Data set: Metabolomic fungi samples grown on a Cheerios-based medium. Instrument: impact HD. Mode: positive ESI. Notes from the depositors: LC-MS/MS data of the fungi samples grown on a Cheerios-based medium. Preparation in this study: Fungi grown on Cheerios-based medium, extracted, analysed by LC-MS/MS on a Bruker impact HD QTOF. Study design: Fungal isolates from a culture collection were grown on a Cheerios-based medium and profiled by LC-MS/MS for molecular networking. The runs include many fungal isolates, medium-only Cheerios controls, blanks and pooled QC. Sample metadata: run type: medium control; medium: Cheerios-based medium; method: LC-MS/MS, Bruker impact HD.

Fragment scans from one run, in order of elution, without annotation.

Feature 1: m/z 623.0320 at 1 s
ProductMz: 289.9401 329.9596 331.9534 351.9536 373.9548 393.9688 413.9757 415.9716 455.9865 457.9852 475.9919 477.9895 478.9781 540.0056 541.0067 558.0162 559.0146 623.0341
I(rel): 44 48 127 78 51 199 111 152 206 59 211 348 70 968 122 286 44 999

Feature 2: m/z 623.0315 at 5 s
ProductMz: 269.9373 289.9406 290.9254 291.9426 329.9568 331.9522 351.9612 353.9571 393.9696 395.9687 411.9829 413.9783 415.9679 455.9860 475.9928 477.9907 540.0064 541.0107 558.0191 559.0256 623.0316
I(rel): 39 60 43 46 38 88 62 42 191 48 47 79 62 181 166 319 772 101 219 53 999

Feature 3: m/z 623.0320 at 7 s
ProductMz: 289.9434 290.9258 331.9544 333.9519 351.9594 393.9675 395.9682 413.9724 415.9685 455.9875 457.9827 475.9924 477.9893 540.0073 541.0131 558.0181 623.0320
I(rel): 55 33 104 40 59 107 49 88 89 95 34 106 234 652 83 265 999

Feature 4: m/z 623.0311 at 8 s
ProductMz: 204.9747 245.9367 289.9416 291.9334 331.9549 371.9651 393.9704 413.9774 415.9709 455.9861 457.9851 475.9902 477.9884 540.0064 541.0116 558.0162 623.0321
I(rel): 40 38 45 40 38 37 153 94 137 140 72 163 227 763 108 267 999

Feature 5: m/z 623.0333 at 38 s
ProductMz: 289.9419 331.9516 351.9606 353.9572 373.9641 393.9695 413.9790 415.9709 455.9846 457.9824 475.9891 477.9909 540.0037 541.0059 542.0133 558.0140 623.0333
I(rel): 72 112 47 64 50 205 111 138 197 43 121 326 855 88 43 292 999

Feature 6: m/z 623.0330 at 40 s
ProductMz: 289.9405 331.9516 351.9584 393.9705 395.9580 413.9738 415.9671 455.9863 457.9856 475.9901 476.9940 477.9885 540.0054 540.9993 558.0184 623.0311
I(rel): 37 80 43 165 37 141 77 138 49 167 36 342 693 60 207 999

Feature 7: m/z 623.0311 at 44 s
ProductMz: 125.9906 289.9442 291.9390 311.9485 329.9635 331.9525 349.9641 351.9570 352.9466 393.9703 413.9764 415.9789 455.9915 475.9920 477.9882 478.9966 540.0062 541.0118 558.0158 559.0172 623.0319
I(rel): 57 58 41 45 41 134 41 63 42 159 126 110 147 197 362 59 831 120 320 47 999

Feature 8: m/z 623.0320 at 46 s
ProductMz: 289.9446 290.9246 331.9512 351.9608 353.9564 373.9649 393.9700 395.9664 413.9766 415.9709 455.9865 457.9851 475.9960 477.9863 494.0031 540.0057 541.0070 558.0178 559.0206 602.0202 623.0311
I(rel): 71 59 84 40 63 45 244 57 118 120 167 68 201 279 44 956 100 333 42 43 999

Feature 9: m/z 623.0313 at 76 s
ProductMz: 289.9422 331.9593 351.9551 373.9691 393.9699 413.9764 415.9761 455.9884 457.9868 475.9927 477.9908 478.9878 540.0066 541.0082 558.0128 623.0317
I(rel): 88 81 53 55 186 117 87 157 48 205 336 62 999 98 280 946

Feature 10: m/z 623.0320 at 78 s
ProductMz: 125.9930 247.9317 311.9505 331.9554 351.9625 353.9581 393.9708 413.9714 415.9723 416.9599 455.9838 457.9816 475.9920 477.9914 478.9929 540.0056 541.0084 558.0116 623.0317
I(rel): 39 57 40 69 76 44 137 105 89 39 80 72 142 320 51 921 75 334 999

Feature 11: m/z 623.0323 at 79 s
ProductMz: 269.9388 289.9454 291.9347 331.9549 351.9586 393.9706 411.9837 413.9761 415.9650 455.9879 457.9826 475.9934 477.9900 478.9798 540.0059 541.0081 558.0195 559.0217 623.0315
I(rel): 65 47 40 56 55 180 46 92 75 168 37 183 304 49 898 100 320 51 999

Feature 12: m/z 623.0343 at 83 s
ProductMz: 289.9425 331.9526 351.9629 393.9736 413.9742 415.9721 455.9866 475.9937 477.9916 478.9794 540.0050 541.0065 558.0175 559.0155 623.0310
I(rel): 42 83 56 132 65 75 142 104 296 42 760 110 258 37 999

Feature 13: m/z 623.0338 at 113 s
ProductMz: 287.9472 289.9442 291.9395 311.9410 329.9606 331.9565 351.9581 353.9556 393.9702 395.9685 413.9747 415.9716 433.9754 455.9858 475.9943 477.9876 540.0068 541.0095 558.0156 623.0315
I(rel): 45 41 37 36 37 137 60 46 107 38 86 80 34 134 158 223 696 139 194 999

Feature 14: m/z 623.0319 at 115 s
ProductMz: 289.9426 290.9253 311.9525 331.9506 333.9494 351.9598 393.9712 413.9790 415.9743 455.9881 457.9835 475.9933 477.9886 478.9916 540.0056 541.0072 558.0124 623.0327
I(rel): 51 39 50 103 51 52 157 133 146 141 81 194 406 49 891 141 338 999

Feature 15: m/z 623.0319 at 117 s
ProductMz: 291.9428 309.9597 331.9545 351.9575 353.9507 393.9716 395.9681 413.9735 415.9719 455.9889 457.9869 475.9936 477.9890 478.9829 540.0047 541.0093 558.0164 623.0322
I(rel): 44 39 123 53 44 153 52 100 147 157 44 217 362 43 837 124 275 999

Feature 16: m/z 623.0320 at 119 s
ProductMz: 125.9909 290.9272 329.9568 331.9524 333.9518 351.9533 353.9553 393.9714 413.9743 415.9729 455.9880 457.9836 475.9943 477.9887 540.0065 541.0068 558.0172 559.0176 623.0343
I(rel): 42 53 49 143 56 54 56 201 102 127 164 51 214 378 881 147 231 41 999

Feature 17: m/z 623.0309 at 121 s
ProductMz: 208.9698 287.9472 289.9404 292.9258 329.9553 331.9541 351.9584 353.9461 393.9703 413.9746 415.9732 455.9855 457.9854 475.9901 477.9893 540.0060 541.0129 558.0161 623.0309
I(rel): 46 54 62 42 61 68 81 47 183 166 148 170 58 130 225 918 120 314 999

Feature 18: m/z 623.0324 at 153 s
ProductMz: 125.9923 248.9759 269.9362 274.9330 289.9391 291.9383 331.9539 333.9520 351.9628 393.9695 394.9757 413.9751 415.9709 455.9889 457.9842 475.9953 477.9878 478.9874 540.0057 541.0046 558.0174 623.0332
I(rel): 37 42 51 37 64 47 96 44 93 146 36 100 113 151 40 122 322 44 758 82 350 999

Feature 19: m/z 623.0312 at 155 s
ProductMz: 287.9497 289.9399 291.9409 331.9591 349.9619 351.9658 373.9709 393.9692 395.9690 413.9762 415.9766 455.9887 457.9786 475.9911 477.9905 478.9971 540.0067 541.0036 558.0168 623.0325
I(rel): 61 66 49 83 42 54 51 206 43 168 110 184 95 181 304 50 999 82 352 953

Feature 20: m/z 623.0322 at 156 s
ProductMz: 248.9789 287.9513 289.9412 291.9426 309.9500 331.9543 351.9582 352.9443 393.9714 413.9757 415.9727 416.9637 455.9873 457.9852 475.9951 477.9911 478.9941 540.0070 541.0076 558.0167 559.0156 623.0316
I(rel): 49 35 57 44 38 115 97 38 137 105 137 35 125 36 158 305 39 799 88 272 38 999

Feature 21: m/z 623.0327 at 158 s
ProductMz: 269.9362 274.9325 289.9438 291.9397 331.9543 333.9492 351.9570 353.9574 371.9690 373.9610 391.9832 393.9684 395.9667 411.9783 413.9793 415.9718 455.9864 457.9822 475.9901 477.9907 478.9886 540.0044 541.0121 558.0139 623.0311
I(rel): 70 39 74 39 105 53 53 47 44 45 43 215 47 48 125 117 214 74 187 325 39 864 88 279 999

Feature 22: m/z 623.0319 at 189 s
ProductMz: 269.9402 290.9265 291.9384 329.9556 331.9532 333.9522 351.9636 354.9449 393.9709 395.9612 413.9771 415.9740 455.9856 457.9817 475.9952 476.9956 477.9870 478.9843 540.0073 541.0085 558.0137 623.0315
I(rel): 51 41 47 46 85 39 65 37 149 44 105 115 146 49 176 38 284 49 999 64 278 928

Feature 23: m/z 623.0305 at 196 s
ProductMz: 125.9906 269.9359 289.9449 290.9271 291.9389 331.9543 351.9579 353.9529 373.9604 393.9724 413.9734 415.9751 455.9877 475.9940 477.9876 494.0033 540.0081 541.0074 558.0165 559.0197 602.0228 623.0324
I(rel): 44 43 34 40 36 77 57 50 37 172 43 160 109 111 200 38 730 59 254 37 49 999

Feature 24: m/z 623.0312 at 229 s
ProductMz: 123.0417 123.0812 209.0789 237.1092 245.9374 287.9473 289.9483 291.9335 309.1657 331.9534 351.9572 353.9565 373.9658 393.9731 413.9792 415.9742 455.9879 457.9799 475.9944 477.9907 540.0070 541.0071 558.0095 623.0322
I(rel): 36 34 39 35 46 36 41 45 41 136 49 81 51 120 114 80 154 61 153 323 734 85 163 999

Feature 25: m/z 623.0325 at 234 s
ProductMz: 125.9909 137.0552 179.1059 193.0855 197.0800 204.9731 209.0750 287.9459 289.9437 290.9270 305.1358 311.9424 331.9508 351.9579 353.9516 393.9711 395.9635 413.9757 415.9708 455.9854 456.9932 457.9830 475.9953 477.9889 540.0046 541.0094 558.0175 623.0331
I(rel): 39 53 41 36 38 34 59 38 41 53 38 38 38 52 39 132 46 55 56 151 32 87 148 323 685 102 168 999

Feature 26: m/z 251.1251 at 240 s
ProductMz: 123.0800 165.0703 179.0841 190.0667 236.0708 237.0750 238.0804
I(rel): 34 32 21 37 999 301 42

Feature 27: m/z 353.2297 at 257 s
ProductMz: 91.0549 109.1025 119.0852 121.1020 123.0424 123.0792 127.0410 135.0812 147.0812 151.0724 181.0818 217.1228 224.1446 235.0872 235.1318 237.1063 265.1390 293.1332 351.1763 351.2201 353.2296
I(rel): 59 79 62 64 105 117 55 116 54 66 87 68 64 58 56 146 64 82 59 91 999

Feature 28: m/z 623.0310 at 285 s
ProductMz: 123.0401 123.0781 137.0603 139.0716 165.0517 177.0853 181.0818 209.0779 221.1158 237.1074 247.9340 253.1012 289.9433 295.1549 309.1322 311.1440 329.9562 331.9534 339.1452 373.9620 393.9714 413.9814 415.9713 455.9851 475.9929 477.9897 540.0068 541.0139 558.0139 560.0170 623.0323
I(rel): 97 46 68 44 54 53 77 122 47 58 62 78 97 51 70 57 45 79 48 57 240 109 109 117 113 342 885 167 269 75 999

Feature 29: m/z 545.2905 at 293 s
ProductMz: 109.0664 109.1003 113.0592 123.0390 123.0785 131.0480 139.0750 159.0905 163.1156 179.1037 181.0853 183.0900 185.1048 195.0997 197.0781 197.1097 198.1147 209.0777 221.1110 251.1227 255.1234 255.1469 256.1470 267.1249 279.1505 289.1313 313.1703 340.1815 343.1967 382.2033 473.2354 474.2393 487.2498 488.2526 528.2676 545.2905
I(rel): 72 66 116 134 89 341 65 173 49 65 53 108 122 107 150 64 63 108 56 67 108 82 52 53 52 67 78 79 85 51 999 371 171 81 65 217

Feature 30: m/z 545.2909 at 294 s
ProductMz: 113.0608 123.0414 123.0788 127.0736 131.0497 137.0586 153.0523 153.0919 159.0912 165.0885 181.0835 183.0935 185.1062 193.1215 195.0994 197.0787 198.1131 199.1199 209.0789 255.1588 265.1364 283.1157 289.1351 297.1362 323.1466 340.1819 343.1915 353.1939 357.1978 470.2255 473.2326 474.2392 475.2390 487.2526 488.2523 545.2948
I(rel): 52 150 56 48 260 122 51 52 176 69 74 64 188 48 122 66 79 67 126 94 50 90 75 53 66 97 115 51 64 79 999 396 70 50 69 207

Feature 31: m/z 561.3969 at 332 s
ProductMz: 97.0684 111.0807 113.0578 115.0751 123.0397 123.0809 125.0580 127.1108 131.0688 137.0571 159.1185 165.0533 183.0618 193.1221 194.1266 195.0983 197.1158 205.0773 209.0794 213.1028 219.1376 223.0941 237.1077 238.1114 255.1179 265.1052 285.1672 303.1570 307.1518 313.1577 323.1569 349.1904 433.2993 454.2499 559.2951 561.3998
I(rel): 99 45 69 48 45 99 46 49 44 119 45 45 55 44 55 81 45 47 71 52 54 122 91 44 123 45 59 49 81 73 67 47 50 44 57 999

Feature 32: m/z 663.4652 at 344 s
ProductMz: 99.0430 113.0576 123.0418 123.0811 137.0603 154.0939 163.0732 179.1003 181.0808 193.0818 193.1219 195.0983 197.0793 209.0790 211.0951 223.0950 233.1151 235.0914 235.1300 237.1090 253.1035 267.1212 279.1586 293.1402 295.1149 295.1560 313.1637 323.1414 325.1697 329.1577 343.1740 349.1971 365.1643 393.1956 397.1859 663.4651
I(rel): 42 45 152 76 70 38 42 35 50 58 35 79 61 41 52 47 43 55 76 53 32 52 34 35 33 52 42 63 33 98 32 35 32 41 36 999

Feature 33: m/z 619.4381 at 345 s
ProductMz: 97.0650 123.0417 125.0571 137.0563 193.0825 195.0986 197.0794 209.0756 249.1112 251.1248 255.1194 267.1223 277.1413 279.1599 281.1338 295.1543 311.1472 319.1864 325.1493 329.1550 331.9546 345.1505 351.9582 377.2643 393.9659 413.9685 415.9722 455.9849 475.9956 477.9904 540.0034 541.0096 558.0222 602.0242 617.3932 619.4401
I(rel): 30 34 21 26 34 23 24 17 16 17 23 25 16 25 16 20 29 19 15 55 34 16 16 16 27 18 28 26 31 84 217 34 36 22 21 999

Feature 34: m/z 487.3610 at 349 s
ProductMz: 97.0640 99.0415 109.0643 113.0601 119.0848 121.0631 121.1023 123.0411 123.0772 124.0435 133.1042 135.0807 137.0553 137.0953 139.0747 165.0524 179.1018 181.0841 183.0660 193.0777 197.0777 205.1185 207.1003 209.0783 223.0941 237.1062 239.0926 251.0897 251.1638 255.1188 265.1445 283.1195 295.1528 305.1587 353.1917 487.3613
I(rel): 42 24 46 47 21 34 38 99 38 24 23 24 32 24 22 28 21 42 24 33 38 24 37 97 46 23 42 39 30 24 26 40 27 27 22 999

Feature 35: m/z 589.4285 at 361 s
ProductMz: 97.0655 101.0596 111.0800 113.0590 123.0403 123.0800 124.0826 137.0574 138.0622 153.0520 164.0819 181.0841 183.0632 189.1372 193.0841 195.1001 197.0774 209.0793 237.1083 239.1261 251.1214 253.1062 255.1218 267.1202 271.1149 277.1778 279.1234 293.1390 325.1616 329.1538 339.1434 341.1565 375.2499 587.3008 587.4246 589.4304
I(rel): 59 83 55 70 218 136 66 258 57 87 64 110 61 55 61 58 132 122 145 88 74 62 58 117 87 63 58 58 78 147 60 119 64 54 105 999

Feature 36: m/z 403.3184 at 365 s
ProductMz: 95.0857 99.0416 109.0638 111.0782 113.0583 121.0648 121.0988 123.0425 123.0783 131.0841 135.0842 137.0555 139.0771 139.1132 149.0956 163.0721 169.0874 171.1396 181.0848 195.1025 197.0771 211.0898 237.1059 255.1134 271.1191 305.1763 317.2015 347.2542 401.2983 403.3195
I(rel): 65 46 128 50 60 57 43 53 120 38 45 118 64 51 65 53 58 53 47 79 40 41 40 90 43 44 36 103 40 999

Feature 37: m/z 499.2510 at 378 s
ProductMz: 97.0643 121.0623 123.0417 123.0802 135.0773 137.0555 163.0721 165.0867 177.0877 179.0678 181.0436 181.0831 183.0636 193.0817 195.0981 197.0791 209.0776 209.1176 221.1146 223.0991 235.1292 236.1400 237.1099 251.1253 253.1385 255.1216 293.1380 295.1488 296.1572 309.1663 311.1362 312.1500 365.1949 369.1899 497.2613 499.2540
I(rel): 221 337 999 327 173 619 246 193 218 416 167 964 221 540 463 223 410 150 324 264 223 180 558 193 178 399 218 360 230 223 188 188 161 228 348 248

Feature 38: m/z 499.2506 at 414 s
ProductMz: 121.0613 123.0414 124.0472 137.0567 164.0788 177.0882 179.0657 181.0816 182.0884 183.0622 193.0823 195.0969 197.0786 209.0799 221.1160 223.0904 235.0942 237.1084 239.0910 239.1227 249.1069 251.1254 253.1054 253.1402 255.1200 256.1241 267.1192 279.1200 283.1124 293.1362 295.1538 309.1682 311.1497 369.1837 497.2306 497.2701
I(rel): 439 999 175 331 193 147 423 614 182 302 204 412 506 305 147 337 147 714 192 186 132 212 222 238 459 137 156 157 198 176 214 144 131 141 145 185

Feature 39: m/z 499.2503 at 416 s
ProductMz: 111.0797 121.0626 123.0415 123.0804 137.0562 138.0646 153.0520 163.0745 177.0888 179.0699 181.0822 183.0629 193.0845 195.1006 197.0770 207.0961 209.0770 221.1120 223.0938 235.1300 237.1107 251.1278 253.1042 253.1450 255.1201 267.1204 277.1429 281.1352 283.1125 293.1788 295.1540 311.1450 325.1621 367.1806 369.1862 497.2698
I(rel): 94 141 999 187 342 128 102 199 134 163 533 124 205 282 263 163 296 132 243 173 361 223 165 109 350 191 120 93 110 132 166 123 93 146 139 183

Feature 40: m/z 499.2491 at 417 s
ProductMz: 121.0629 123.0407 137.0553 139.0728 163.0725 164.0790 177.0918 179.0679 181.0828 183.0605 193.0830 195.1005 197.0790 197.1157 209.0768 221.1153 223.0937 235.1307 237.1113 239.0881 251.1245 253.1044 255.1209 267.1219 277.1413 283.1178 293.1739 295.1528 309.1327 309.1681 311.1464 325.1612 367.1695 369.1849 497.2441 499.2458
I(rel): 328 999 351 246 200 169 242 302 678 178 202 424 310 186 288 184 382 158 393 143 217 469 317 282 156 182 141 162 160 269 317 178 175 138 286 414
